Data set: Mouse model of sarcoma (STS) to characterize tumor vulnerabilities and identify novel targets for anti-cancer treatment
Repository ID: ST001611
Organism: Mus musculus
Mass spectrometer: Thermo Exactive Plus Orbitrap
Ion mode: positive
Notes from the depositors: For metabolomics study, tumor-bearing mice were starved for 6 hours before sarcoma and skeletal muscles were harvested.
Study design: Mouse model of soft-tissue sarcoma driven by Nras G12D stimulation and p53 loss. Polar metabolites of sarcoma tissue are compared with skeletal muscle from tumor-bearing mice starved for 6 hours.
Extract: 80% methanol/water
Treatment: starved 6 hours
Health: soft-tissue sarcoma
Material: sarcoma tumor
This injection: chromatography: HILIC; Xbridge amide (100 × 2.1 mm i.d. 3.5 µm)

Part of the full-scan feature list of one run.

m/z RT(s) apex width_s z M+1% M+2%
375.215 85 2.1e5 29 1 19 7
345.204 85 6.6e4 20 - - -
273.168 85 6.1e4 20 - - -
215.126 85 6.0e4 21 - - -
329.231 85 5.3e4 16 1 16 -
343.210 85 2.3e4 16 - - -
155.155 87 1.6e5 33 1 11 -
359.241 87 1.3e5 28 1 16 -
473.252 87 9.4e4 21 - - -
429.241 87 8.4e4 21 - - -
301.178 87 5.7e4 21 - - -
185.115 87 5.3e4 20 - - -
285.204 87 5.2e4 22 1 14 -
183.186 87 3.9e4 20 - - -
413.267 87 3.7e4 20 - - -
257.136 87 3.4e4 20 - - -
437.303 87 2.5e4 18 - - -
273.110 87 2.1e4 18 - - -
491.293 88 2.4e5 7 1 29 -
788.617 88 9.6e4 16 1 48 12
243.102 88 7.1e4 10 1 16 -
760.585 88 6.9e4 21 1 48 26
536.351 88 5.5e4 7 1 31 -
786.601 88 3.3e4 20 1 54 -
508.320 88 2.4e4 6 - - -
663.455 88 2.2e4 17 1 50 -
344.226 89 4.5e5 7 1 19 -
330.210 89 3.5e5 7 1 17 -
358.242 89 2.3e5 7 - - -
317.152 89 1.5e5 8 1 16 -
316.195 89 9.1e4 7 1 15 -
302.152 89 7.7e4 8 1 15 -
813.686 89 4.9e4 17 1 59 -
492.325 89 4.7e4 7 - - -
349.181 89 3.7e4 10 - - -
475.298 89 3.6e4 6 - - -
371.163 89 3.6e4 10 - - -
285.125 89 2.9e4 8 - - -
671.312 89 2.9e4 7 - - -
655.317 89 2.8e4 8 - - -
335.166 89 2.8e4 10 - - -
357.148 89 2.7e4 13 - - -
516.209 89 2.1e4 8 - - -
520.356 91 9.1e4 7 1 32 -
355.227 91 7.1e4 8 1 27 -
503.329 91 4.8e4 6 - - -
399.212 91 3.0e4 6 - - -
534.372 91 2.8e4 6 - - -
387.137 91 2.0e4 8 - - -
215.979 92 1.7e5 10 1 7 8
585.272 92 7.2e4 7 1 38 -
388.252 92 4.0e4 9 1 22 -
299.140 92 2.2e4 7 - - -
884.545 94 1.1e5 9 1 54 -
392.284 94 9.2e4 9 - - -
390.268 94 6.0e4 7 - - -
364.252 94 5.3e4 9 - - -
385.274 95 3.4e5 14 1 26 -
346.169 95 2.8e4 9 - - -
860.545 95 2.5e4 7 1 53 -
338.103 95 2.0e4 9 - - -
104.993 96 8.9e4 14 - - -
74.071 96 8.9e4 33 - - -
836.545 96 6.1e4 9 1 51 -
209.106 96 5.4e4 21 - - -
838.560 96 5.4e4 10 1 51 -
788.545 96 4.9e4 11 1 42 -
136.940 96 4.5e4 21 - - -
112.896 96 4.2e4 20 - - -
237.137 96 4.0e4 20 - - -
268.999 96 3.8e4 20 - - -
156.042 96 3.6e4 18 - - -
186.996 96 3.3e4 11 - - -
157.084 96 3.1e4 20 - - -
202.970 96 2.3e4 13 - - -
151.097 96 2.2e4 18 - - -
96.922 96 2.0e4 10 - - -
466.176 98 1.3e5 9 1 21 -
336.091 98 1.2e5 10 1 17 -
449.150 98 6.5e4 7 - - -
344.262 98 3.9e4 7 - - -
372.294 98 2.6e4 7 - - -
346.274 99 2.0e5 14 1 22 -
451.166 99 7.1e4 7 - - -
327.233 101 1.9e5 8 1 23 -
329.248 101 7.6e4 5 - - -
140.069 101 5.8e4 10 - - -
121.966 101 4.1e4 8 - - -
380.117 101 2.8e4 5 - - -
111.067 101 2.2e4 18 - - -
303.232 102 2.5e5 7 - - -
281.173 102 2.3e5 6 - - -
281.248 102 1.8e5 11 - - -
319.226 102 1.4e5 10 - - -
297.243 102 1.3e5 9 - - -
271.227 102 1.2e5 5 - - -
317.210 102 1.2e5 13 - - -
302.918 102 7.9e4 5 - - -
146.981 102 6.0e4 9 - - -
343.227 102 5.7e4 7 - - -
311.259 102 3.4e4 10 - - -
259.191 103 2.9e5 6 - - -
394.147 103 2.5e5 7 - - -
246.153 103 2.3e5 5 - - -
129.055 103 1.8e5 11 - - -
101.060 103 1.5e5 10 - - -
144.982 103 1.4e5 15 - - -
446.218 103 1.2e5 7 - - -
330.949 103 1.1e5 21 - - -
315.196 103 1.0e5 6 - - -
422.179 103 9.9e4 6 - - -
534.286 103 8.0e4 5 - - -
557.288 103 7.1e4 4 - - -
332.947 103 6.6e4 7 - - -
303.136 103 6.5e4 6 - - -
361.274 103 6.2e4 12 - - -
253.217 103 6.0e4 5 - - -
790.560 103 5.4e4 9 - - -
415.219 103 5.2e4 5 - - -
339.290 104 4.9e5 8 1 19 -
337.274 104 3.6e5 14 1 24 -
768.538 104 3.1e5 7 1 45 -
430.202 104 3.0e5 8 1 31 -
313.144 104 2.6e5 9 - - -
330.116 104 1.2e5 7 - - -
511.304 104 1.0e5 5 - - -
751.513 104 9.2e4 5 - - -
263.201 104 9.0e4 5 - - -
303.926 104 4.8e4 5 - - -
384.254 106 3.9e5 8 - - -
452.322 106 3.0e5 8 1 24 -
279.160 106 2.8e5 11 - - -
237.112 106 2.8e5 9 - - -
512.244 106 2.1e5 8 - - -
286.980 106 1.6e5 8 - - -
509.288 106 1.5e5 6 - - -
324.160 106 1.3e5 7 - - -
297.083 106 1.3e5 9 - - -
111.044 106 1.2e5 13 - - -
205.086 106 1.2e5 11 - - -
157.101 106 9.8e4 11 - - -
293.115 106 8.4e4 6 - - -
119.994 106 8.3e4 8 - - -
150.092 106 8.3e4 7 - - -
253.980 106 8.0e4 8 - - -
333.955 106 7.5e4 6 - - -
369.170 107 5.0e5 8 1 31 -
281.102 107 4.9e5 7 - - -
489.228 107 3.6e5 9 1 28 -
414.216 107 3.6e5 12 - - -
134.097 107 3.5e5 9 - - -
295.181 107 3.4e5 7 - - -
722.501 107 3.3e5 7 1 52 -
398.242 107 3.3e5 13 - - -
286.238 107 3.1e5 7 - - -
308.129 107 2.9e5 7 - - -
333.124 107 2.5e5 7 - - -
340.285 107 2.5e5 8 - - -
427.165 107 2.4e5 7 - - -
249.113 107 2.4e5 9 - - -
429.290 107 2.3e5 7 - - -
213.091 107 2.2e5 8 - - -
118.065 107 2.2e5 8 - - -
384.243 107 2.1e5 7 - - -
147.066 107 2.1e5 8 - - -
251.981 107 2.0e5 9 - - -
506.254 107 2.0e5 9 1 38 -
331.957 107 2.0e5 8 - - -
312.233 107 1.8e5 8 - - -
359.988 107 1.8e5 9 - - -
223.064 107 1.8e5 8 - - -
706.470 107 1.8e5 7 - - -
335.212 107 1.7e5 6 - - -
264.196 107 1.7e5 7 - - -
218.139 107 1.7e5 17 - - -
375.244 107 1.6e5 8 - - -
430.244 107 1.5e5 12 - - -
250.180 107 1.4e5 6 - - -
250.119 107 1.4e5 8 - - -
201.112 107 1.4e5 15 - - -
188.126 107 1.4e5 8 - - -
399.228 107 1.4e5 8 - - -
764.543 107 1.4e5 8 - - -
144.081 107 1.3e5 9 - - -
223.950 107 1.3e5 11 - - -
235.169 107 1.3e5 14 - - -
293.211 107 1.3e5 12 - - -
358.311 107 1.3e5 7 - - -
575.504 107 1.3e5 6 - - -
435.168 107 1.3e5 7 - - -
260.078 107 1.2e5 6 - - -
328.155 107 1.1e5 6 - - -
175.125 107 1.1e5 9 - - -
131.086 107 1.1e5 15 - - -
482.230 107 1.1e5 8 - - -
354.286 107 1.1e5 33 - - -
163.076 107 1.0e5 15 - - -
179.143 107 1.0e5 14 - - -
103.054 107 1.0e5 5 - - -
83.049 107 1.0e5 18 - - -
